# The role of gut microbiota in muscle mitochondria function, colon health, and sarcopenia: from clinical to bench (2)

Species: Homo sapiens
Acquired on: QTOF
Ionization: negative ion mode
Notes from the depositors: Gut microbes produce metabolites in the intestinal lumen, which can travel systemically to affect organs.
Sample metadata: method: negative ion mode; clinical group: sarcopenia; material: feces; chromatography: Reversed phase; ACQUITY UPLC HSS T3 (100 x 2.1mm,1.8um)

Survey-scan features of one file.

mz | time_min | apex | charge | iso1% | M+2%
250.072 | 2.08 | 3.4e2 | - | - | -
253.072 | 2.08 | 4.7e2 | - | - | -
145.862 | 2.08 | 4.3e2 | - | - | -
187.061 | 2.08 | 3.4e2 | - | - | -
121.923 | 2.11 | 2.9e2 | - | - | -
211.061 | 2.11 | 2.7e2 | - | - | -
399.031 | 2.12 | 2.8e2 | - | - | -
223.844 | 2.13 | 5.4e2 | - | - | -
259.081 | 2.13 | 4.0e2 | - | - | -
135.046 | 2.13 | 1.2e3 | - | - | -
294.044 | 2.13 | 1.1e3 | - | - | -
204.066 | 2.13 | 4.3e2 | - | - | -
239.056 | 2.13 | 3.9e2 | - | - | -
202.109 | 2.13 | 3.4e2 | - | - | -
269.067 | 2.13 | 3.0e2 | - | - | -
339.129 | 2.14 | 4.3e2 | - | - | -
210.900 | 2.14 | 3.1e2 | - | - | -
271.082 | 2.15 | 6.0e2 | - | - | -
158.847 | 2.15 | 3.3e2 | - | - | -
117.056 | 2.16 | 9.5e2 | - | - | -
203.056 | 2.16 | 6.1e2 | - | - | -
241.920 | 2.16 | 3.2e2 | - | - | -
139.873 | 2.16 | 3.2e2 | - | - | -
335.124 | 2.16 | 2.8e2 | - | - | -
236.056 | 2.17 | 1.1e3 | - | - | -
211.083 | 2.17 | 9.8e2 | - | - | -
197.903 | 2.17 | 3.5e2 | - | - | -
314.125 | 2.18 | 6.2e2 | - | - | -
315.083 | 2.18 | 3.2e2 | - | - | -
496.130 | 2.18 | 3.5e2 | - | - | -
270.099 | 2.18 | 3.0e2 | - | - | -
203.886 | 2.19 | 3.9e2 | - | - | -
493.155 | 2.19 | 3.1e2 | - | - | -
345.109 | 2.20 | 9.1e2 | - | - | -
269.112 | 2.20 | 4.9e2 | - | - | -
169.050 | 2.20 | 4.9e2 | - | - | -
189.076 | 2.21 | 1.2e3 | - | - | -
197.014 | 2.21 | 6.2e2 | - | - | -
299.103 | 2.21 | 6.0e2 | - | - | -
231.088 | 2.21 | 3.9e2 | - | - | -
253.119 | 2.22 | 8.9e2 | - | - | -
257.067 | 2.22 | 4.2e2 | - | - | -
229.072 | 2.22 | 3.3e2 | - | - | -
384.934 | 2.23 | 3.9e2 | - | - | -
253.072 | 2.23 | 2.9e2 | - | - | -
243.894 | 2.24 | 4.3e2 | - | - | -
189.040 | 2.24 | 4.2e2 | - | - | -
233.102 | 2.25 | 6.8e2 | - | - | -
144.067 | 2.25 | 5.3e2 | - | - | -
156.067 | 2.25 | 4.5e2 | - | - | -
116.928 | 2.25 | 3.5e2 | - | - | -
297.105 | 2.25 | 3.1e2 | - | - | -
201.835 | 2.26 | 3.8e2 | - | - | -
210.900 | 2.26 | 2.6e2 | - | - | -
210.041 | 2.27 | 1.1e3 | - | - | -
162.056 | 2.27 | 4.2e2 | - | - | -
209.046 | 2.28 | 8.4e2 | - | - | -
178.050 | 2.28 | 8.2e2 | - | - | -
227.056 | 2.28 | 9.9e2 | - | - | -
223.843 | 2.28 | 4.0e2 | - | - | -
115.003 | 2.28 | 3.9e2 | - | - | -
421.134 | 2.28 | 3.3e2 | - | - | -
166.051 | 2.28 | 3.2e2 | - | - | -
94.030 | 2.29 | 1.0e3 | - | - | -
198.077 | 2.29 | 4.9e2 | - | - | -
259.081 | 2.29 | 4.1e2 | - | - | -
154.014 | 2.29 | 2.8e2 | - | - | -
227.139 | 2.30 | 6.2e2 | - | - | -
184.885 | 2.30 | 4.0e2 | - | - | -
143.072 | 2.30 | 3.0e2 | - | - | -
346.899 | 2.31 | 5.4e2 | - | - | -
112.041 | 2.31 | 4.8e2 | - | - | -
141.017 | 2.31 | 4.0e2 | - | - | -
149.061 | 2.31 | 3.8e2 | - | - | -
212.056 | 2.31 | 3.6e2 | - | - | -
397.149 | 2.32 | 1.0e3 | - | - | -
124.041 | 2.32 | 7.4e2 | - | - | -
344.902 | 2.32 | 5.1e2 | - | - | -
124.890 | 2.32 | 3.8e2 | - | - | -
226.072 | 2.32 | 3.8e2 | - | - | -
157.051 | 2.32 | 2.7e2 | - | - | -
227.103 | 2.33 | 8.7e2 | - | - | -
239.056 | 2.33 | 4.6e2 | - | - | -
259.129 | 2.33 | 3.6e2 | - | - | -
272.186 | 2.33 | 7.7e2 | - | - | -
158.847 | 2.33 | 3.9e2 | - | - | -
242.067 | 2.33 | 3.8e2 | - | - | -
223.845 | 2.33 | 3.6e2 | - | - | -
97.961 | 2.34 | 4.2e2 | - | - | -
216.124 | 2.35 | 7.6e2 | - | - | -
234.077 | 2.35 | 6.0e2 | - | - | -
983.990 | 2.36 | 2.4e2 | - | - | -
256.097 | 2.37 | 1.0e3 | - | - | -
345.109 | 2.37 | 9.0e2 | - | - | -
123.045 | 2.38 | 5.1e2 | - | - | -
187.098 | 2.38 | 4.9e2 | - | - | -
299.104 | 2.38 | 4.2e2 | - | - | -
393.893 | 2.38 | 3.4e2 | - | - | -
207.107 | 2.38 | 3.3e2 | - | - | -
193.816 | 2.38 | 2.6e2 | - | - | -
291.098 | 2.38 | 1.3e3 | - | - | -
551.209 | 2.38 | 3.7e2 | - | - | -
116.050 | 2.38 | 3.3e2 | - | - | -
229.071 | 2.38 | 2.7e2 | - | - | -
115.040 | 2.39 | 5.5e2 | - | - | -
117.056 | 2.39 | 5.1e2 | - | - | -
171.066 | 2.39 | 5.0e2 | - | - | -
309.886 | 2.39 | 3.9e2 | - | - | -
271.912 | 2.40 | 8.9e2 | - | - | -
291.912 | 2.40 | 6.8e2 | - | - | -
229.155 | 2.40 | 5.0e2 | - | - | -
193.050 | 2.40 | 4.1e2 | - | - | -
255.051 | 2.40 | 3.5e2 | - | - | -
85.066 | 2.41 | 1.4e3 | - | - | -
255.936 | 2.41 | 1.4e3 | - | - | -
305.891 | 2.41 | 1.3e3 | - | - | -
307.889 | 2.41 | 1.2e3 | - | - | -
81.035 | 2.41 | 9.8e2 | - | - | -
167.033 | 2.41 | 8.2e2 | - | - | -
293.909 | 2.41 | 5.6e2 | - | - | -
245.993 | 2.41 | 5.3e2 | - | - | -
113.061 | 2.41 | 4.9e2 | - | - | -
197.045 | 2.41 | 4.7e2 | - | - | -
185.082 | 2.41 | 4.2e2 | - | - | -
109.030 | 2.41 | 2.5e2 | - | - | -
257.932 | 2.42 | 9.4e2 | - | - | -
213.075 | 2.42 | 5.4e2 | - | - | -
59.015 | 2.43 | 4.2e2 | - | - | -
578.229 | 2.43 | 3.3e2 | - | - | -
119.037 | 2.43 | 2.7e2 | - | - | -
200.030 | 2.43 | 1.2e3 | - | - | -
187.061 | 2.43 | 1.0e3 | - | - | -
189.077 | 2.44 | 9.2e2 | - | - | -
183.066 | 2.44 | 5.7e2 | - | - | -
124.892 | 2.45 | 2.8e2 | - | - | -
122.894 | 2.47 | 1.1e3 | - | - | -
269.067 | 2.47 | 7.9e2 | - | - | -
170.884 | 2.47 | 5.0e2 | - | - | -
251.056 | 2.47 | 4.7e2 | - | - | -
173.082 | 2.47 | 3.1e2 | - | - | -
181.050 | 2.48 | 8.5e2 | - | - | -
311.076 | 2.48 | 2.6e2 | - | - | -
168.887 | 2.49 | 9.4e2 | - | - | -
179.057 | 2.49 | 4.6e2 | - | - | -
214.880 | 2.49 | 3.9e2 | - | - | -
130.944 | 2.49 | 3.4e2 | - | - | -
187.861 | 2.50 | 7.8e2 | - | - | -
195.933 | 2.50 | 3.7e2 | - | - | -
201.077 | 2.50 | 3.0e2 | - | - | -
222.077 | 2.51 | 9.1e2 | - | - | -
365.134 | 2.51 | 6.2e2 | - | - | -
259.082 | 2.51 | 4.4e2 | - | - | -
243.896 | 2.51 | 3.3e2 | - | - | -
983.991 | 2.51 | 3.3e2 | - | - | -
258.052 | 2.52 | 4.8e2 | - | - | -
220.061 | 2.52 | 2.4e2 | - | - | -
227.056 | 2.52 | 1.2e3 | - | - | -
185.045 | 2.52 | 4.8e2 | - | - | -
222.952 | 2.52 | 4.5e2 | - | - | -
188.035 | 2.53 | 1.0e3 | - | - | -
172.098 | 2.53 | 7.7e2 | - | - | -
184.884 | 2.53 | 3.2e2 | - | - | -
190.054 | 2.54 | 6.1e2 | - | - | -
158.082 | 2.54 | 5.2e2 | - | - | -
264.124 | 2.54 | 4.8e2 | - | - | -
189.858 | 2.55 | 5.6e2 | - | - | -
184.062 | 2.55 | 4.9e2 | - | - | -
243.898 | 2.55 | 4.4e2 | - | - | -
228.088 | 2.55 | 2.6e2 | - | - | -
201.889 | 2.56 | 4.6e2 | - | - | -
199.061 | 2.56 | 4.1e2 | - | - | -
257.065 | 2.56 | 4.0e2 | - | - | -
141.056 | 2.56 | 2.7e2 | - | - | -
263.067 | 2.58 | 6.5e2 | - | - | -
335.123 | 2.59 | 6.9e2 | - | - | -
384.213 | 2.59 | 4.5e2 | - | - | -
387.017 | 2.59 | 4.5e2 | - | - | -
262.095 | 2.59 | 4.4e2 | - | - | -
247.010 | 2.59 | 3.5e2 | - | - | -
203.886 | 2.59 | 3.5e2 | - | - | -
197.903 | 2.59 | 2.9e2 | - | - | -
189.076 | 2.59 | 2.7e2 | - | - | -
145.862 | 2.60 | 3.6e2 | - | - | -
165.913 | 2.61 | 5.7e2 | - | - | -
194.044 | 2.61 | 5.0e2 | - | - | -
241.071 | 2.61 | 3.0e2 | - | - | -
201.078 | 2.61 | 2.6e2 | - | - | -
243.894 | 2.62 | 3.2e2 | - | - | -
203.832 | 2.62 | 3.0e2 | - | - | -
955.967 | 2.62 | 2.6e2 | - | - | -
223.843 | 2.62 | 4.7e2 | - | - | -
243.171 | 2.62 | 4.0e2 | - | - | -
228.087 | 2.63 | 3.9e2 | - | - | -
164.107 | 2.64 | 3.1e2 | - | - | -
291.089 | 2.64 | 3.0e2 | - | - | -
130.943 | 2.64 | 2.9e2 | - | - | -
485.108 | 2.65 | 7.5e2 | - | - | -
232.975 | 2.65 | 4.7e2 | - | - | -
209.949 | 2.65 | 4.6e2 | - | - | -
227.056 | 2.66 | 9.8e2 | - | - | -
531.113 | 2.66 | 6.9e2 | - | - | -
384.934 | 2.66 | 5.2e2 | - | - | -
533.127 | 2.66 | 3.9e2 | - | - | -
158.847 | 2.66 | 2.8e2 | - | - | -
197.903 | 2.66 | 2.5e2 | - | - | -
267.090 | 2.67 | 3.6e2 | - | - | -
262.072 | 2.68 | 3.5e2 | - | - | -
184.884 | 2.68 | 3.1e2 | - | - | -
162.807 | 2.68 | 2.6e2 | - | - | -
256.097 | 2.69 | 6.2e2 | - | - | -
259.072 | 2.69 | 5.9e2 | - | - | -
248.096 | 2.69 | 5.3e2 | - | - | -
201.835 | 2.69 | 4.7e2 | - | - | -
169.077 | 2.70 | 1.4e3 | - | - | -
458.261 | 2.70 | 5.9e2 | - | - | -
101.061 | 2.71 | 6.6e2 | - | - | -
215.084 | 2.71 | 5.4e2 | - | - | -
239.102 | 2.71 | 3.9e2 | - | - | -
216.124 | 2.72 | 4.6e2 | - | - | -
293.150 | 2.72 | 3.8e2 | - | - | -
119.037 | 2.72 | 2.8e2 | - | - | -
483.093 | 2.73 | 2.3e2 | - | - | -
191.056 | 2.74 | 7.2e2 | - | - | -
357.214 | 2.74 | 6.4e2 | - | - | -
181.051 | 2.74 | 4.8e2 | - | - | -
316.151 | 2.74 | 4.8e2 | - | - | -
290.070 | 2.74 | 3.0e2 | - | - | -
220.846 | 2.74 | 3.0e2 | - | - | -
365.134 | 2.75 | 1.2e3 | - | - | -
316.187 | 2.75 | 8.8e2 | - | - | -
203.093 | 2.75 | 4.4e2 | - | - | -
158.847 | 2.75 | 3.6e2 | - | - | -
293.066 | 2.75 | 3.1e2 | - | - | -
164.108 | 2.77 | 1.2e3 | - | - | -
94.030 | 2.77 | 6.3e2 | - | - | -
192.958 | 2.77 | 4.5e2 | - | - | -
359.123 | 2.77 | 3.9e2 | - | - | -
195.933 | 2.77 | 3.7e2 | - | - | -
185.083 | 2.77 | 2.9e2 | - | - | -
243.172 | 2.78 | 7.8e2 | - | - | -
265.050 | 2.78 | 2.9e2 | - | - | -
139.873 | 2.80 | 2.4e2 | - | - | -
273.088 | 2.81 | 6.5e2 | - | - | -
262.072 | 2.81 | 4.9e2 | - | - | -
343.199 | 2.81 | 4.8e2 | - | - | -
223.064 | 2.81 | 3.6e2 | - | - | -
203.833 | 2.81 | 3.0e2 | - | - | -
289.071 | 2.81 | 2.9e2 | - | - | -
229.100 | 2.82 | 3.1e2 | - | - | -
101.061 | 2.82 | 1.3e3 | - | - | -
165.020 | 2.82 | 9.0e2 | - | - | -
208.062 | 2.82 | 7.1e2 | - | - | -
323.079 | 2.82 | 3.6e2 | - | - | -
259.028 | 2.82 | 3.3e2 | - | - | -
136.077 | 2.83 | 9.1e2 | - | - | -
486.255 | 2.83 | 5.5e2 | - | - | -
239.056 | 2.83 | 4.5e2 | - | - | -
213.076 | 2.83 | 4.2e2 | - | - | -
187.098 | 2.83 | 3.7e2 | - | - | -
121.029 | 2.84 | 8.2e2 | - | - | -
149.061 | 2.84 | 4.7e2 | - | - | -
209.046 | 2.84 | 2.6e2 | - | - | -
138.056 | 2.85 | 1.3e3 | - | - | -
245.093 | 2.85 | 9.4e2 | - | - | -
224.056 | 2.85 | 8.0e2 | - | - | -
240.051 | 2.85 | 4.9e2 | - | - | -
293.101 | 2.85 | 4.1e2 | - | - | -
300.192 | 2.86 | 5.1e2 | - | - | -
227.056 | 2.86 | 3.6e2 | - | - | -
529.098 | 2.86 | 3.5e2 | - | - | -
286.177 | 2.87 | 4.9e2 | - | - | -
293.066 | 2.87 | 4.8e2 | - | - | -
424.087 | 2.88 | 1.0e3 | - | - | -
271.096 | 2.88 | 8.7e2 | - | - | -
181.050 | 2.88 | 6.8e2 | - | - | -
459.060 | 2.88 | 5.8e2 | - | - | -
397.067 | 2.88 | 5.3e2 | - | - | -
199.061 | 2.88 | 3.6e2 | - | - | -
177.020 | 2.88 | 3.6e2 | - | - | -
358.198 | 2.88 | 3.2e2 | - | - | -
97.960 | 2.88 | 2.9e2 | - | - | -
135.046 | 2.89 | 1.4e3 | - | - | -
487.122 | 2.89 | 3.2e2 | - | - | -
420.056 | 2.90 | 7.1e2 | - | - | -
195.933 | 2.90 | 3.0e2 | - | - | -
356.124 | 2.91 | 7.7e2 | - | - | -
212.093 | 2.91 | 4.9e2 | - | - | -
311.119 | 2.91 | 3.7e2 | - | - | -
161.061 | 2.92 | 5.3e2 | - | - | -
390.128 | 2.92 | 5.2e2 | - | - | -
232.118 | 2.92 | 7.1e2 | - | - | -
146.083 | 2.92 | 5.3e2 | - | - | -
159.045 | 2.92 | 4.5e2 | - | - | -
283.082 | 2.92 | 4.2e2 | - | - | -
215.083 | 2.93 | 1.3e3 | - | - | -
481.925 | 2.93 | 3.4e2 | - | - | -
442.038 | 2.94 | 5.0e2 | - | - | -
423.076 | 2.94 | 5.0e2 | - | - | -
396.176 | 2.94 | 3.5e2 | - | - | -
435.920 | 2.95 | 7.1e2 | - | - | -
437.917 | 2.95 | 5.1e2 | - | - | -
239.071 | 2.95 | 4.8e2 | - | - | -
137.025 | 2.95 | 3.6e2 | - | - | -
519.905 | 2.95 | 3.3e2 | - | - | -
457.043 | 2.96 | 1.2e3 | 1 | 29 | -
455.028 | 2.96 | 1.1e3 | 1 | 29 | -
162.056 | 2.96 | 7.2e2 | - | - | -
255.066 | 2.96 | 7.1e2 | - | - | -
417.034 | 2.96 | 3.1e2 | - | - | -
253.050 | 2.96 | 2.9e2 | - | - | -
327.051 | 2.96 | 2.5e2 | - | - | -
285.076 | 2.97 | 6.5e2 | - | - | -
395.053 | 2.97 | 4.9e2 | - | - | -
349.139 | 2.97 | 4.6e2 | - | - | -
444.054 | 2.97 | 4.1e2 | - | - | -
279.088 | 2.97 | 3.5e2 | - | - | -
236.093 | 2.97 | 4.7e2 | - | - | -
223.062 | 2.97 | 3.6e2 | - | - | -
479.024 | 2.97 | 3.3e2 | - | - | -
329.067 | 2.98 | 6.0e2 | - | - | -
453.012 | 2.98 | 5.4e2 | - | - | -
225.076 | 2.98 | 4.3e2 | - | - | -
277.072 | 2.99 | 3.7e2 | - | - | -
199.062 | 2.99 | 2.8e2 | - | - | -
331.085 | 2.99 | 2.7e2 | - | - | -
232.975 | 3.00 | 3.9e2 | - | - | -
293.066 | 3.00 | 2.9e2 | - | - | -
309.040 | 3.01 | 5.8e2 | - | - | -
243.171 | 3.01 | 5.7e2 | - | - | -
141.017 | 3.01 | 3.1e2 | - | - | -
237.077 | 3.02 | 4.9e2 | - | - | -
213.076 | 3.02 | 4.7e2 | - | - | -
369.119 | 3.02 | 3.7e2 | - | - | -
82.071 | 3.02 | 4.3e2 | - | - | -
170.884 | 3.02 | 3.6e2 | - | - | -
285.134 | 3.03 | 1.1e3 | - | - | -
261.088 | 3.03 | 8.8e2 | - | - | -
268.063 | 3.03 | 7.2e2 | - | - | -
265.051 | 3.03 | 6.8e2 | - | - | -
385.954 | 3.03 | 6.6e2 | - | - | -
409.201 | 3.03 | 5.9e2 | - | - | -
241.043 | 3.03 | 5.6e2 | - | - | -
387.952 | 3.03 | 5.5e2 | - | - | -
203.092 | 3.03 | 4.4e2 | - | - | -
262.073 | 3.03 | 2.9e2 | - | - | -
341.068 | 3.04 | 6.4e2 | - | - | -
303.032 | 3.04 | 6.0e2 | - | - | -
281.068 | 3.05 | 4.0e2 | - | - | -
209.046 | 3.05 | 3.6e2 | - | - | -
489.138 | 3.05 | 3.3e2 | - | - | -
353.030 | 3.05 | 2.9e2 | - | - | -
363.118 | 3.06 | 5.5e2 | - | - | -
309.100 | 3.06 | 3.4e2 | - | - | -
224.827 | 3.06 | 3.2e2 | - | - | -
393.892 | 3.06 | 2.8e2 | - | - | -
599.236 | 3.06 | 1.0e3 | - | - | -
537.244 | 3.06 | 7.8e2 | - | - | -
369.190 | 3.06 | 6.9e2 | - | - | -
97.066 | 3.06 | 5.2e2 | - | - | -
181.050 | 3.06 | 4.4e2 | - | - | -
239.049 | 3.06 | 3.7e2 | - | - | -
259.119 | 3.07 | 7.2e2 | - | - | -
253.049 | 3.07 | 3.5e2 | - | - | -
115.077 | 3.07 | 3.3e2 | - | - | -
307.081 | 3.07 | 2.9e2 | - | - | -
265.073 | 3.07 | 2.7e2 | - | - | -
195.057 | 3.08 | 6.7e2 | - | - | -
116.050 | 3.08 | 4.6e2 | - | - | -
350.051 | 3.08 | 3.4e2 | - | - | -
129.056 | 3.09 | 7.8e2 | - | - | -
201.077 | 3.09 | 7.5e2 | - | - | -
245.036 | 3.09 | 4.7e2 | - | - | -
352.067 | 3.09 | 3.5e2 | - | - | -
289.071 | 3.10 | 8.7e2 | - | - | -
243.065 | 3.10 | 4.7e2 | - | - | -
342.166 | 3.10 | 3.3e2 | - | - | -
85.066 | 3.11 | 8.7e2 | - | - | -
268.069 | 3.11 | 5.4e2 | - | - | -
109.030 | 3.11 | 5.3e2 | - | - | -
107.051 | 3.11 | 9.6e2 | - | - | -
397.186 | 3.11 | 8.3e2 | - | - | -
313.878 | 3.11 | 5.5e2 | - | - | -
158.082 | 3.12 | 1.2e3 | - | - | -
220.846 | 3.12 | 2.3e2 | - | - | -
345.101 | 3.13 | 6.2e2 | - | - | -
305.067 | 3.14 | 4.0e2 | - | - | -
253.071 | 3.14 | 3.6e2 | - | - | -
261.077 | 3.14 | 3.4e2 | - | - | -
328.224 | 3.14 | 3.1e2 | - | - | -
203.833 | 3.14 | 2.8e2 | - | - | -
186.114 | 3.15 | 6.9e2 | - | - | -
213.076 | 3.16 | 4.6e2 | - | - | -
177.020 | 3.16 | 4.5e2 | - | - | -
287.057 | 3.16 | 3.8e2 | - | - | -
459.060 | 3.16 | 3.6e2 | - | - | -
457.115 | 3.16 | 2.6e2 | - | - | -
255.087 | 3.16 | 1.4e3 | - | - | -
411.107 | 3.16 | 1.2e3 | - | - | -
375.129 | 3.16 | 1.1e3 | - | - | -
438.126 | 3.16 | 9.2e2 | - | - | -
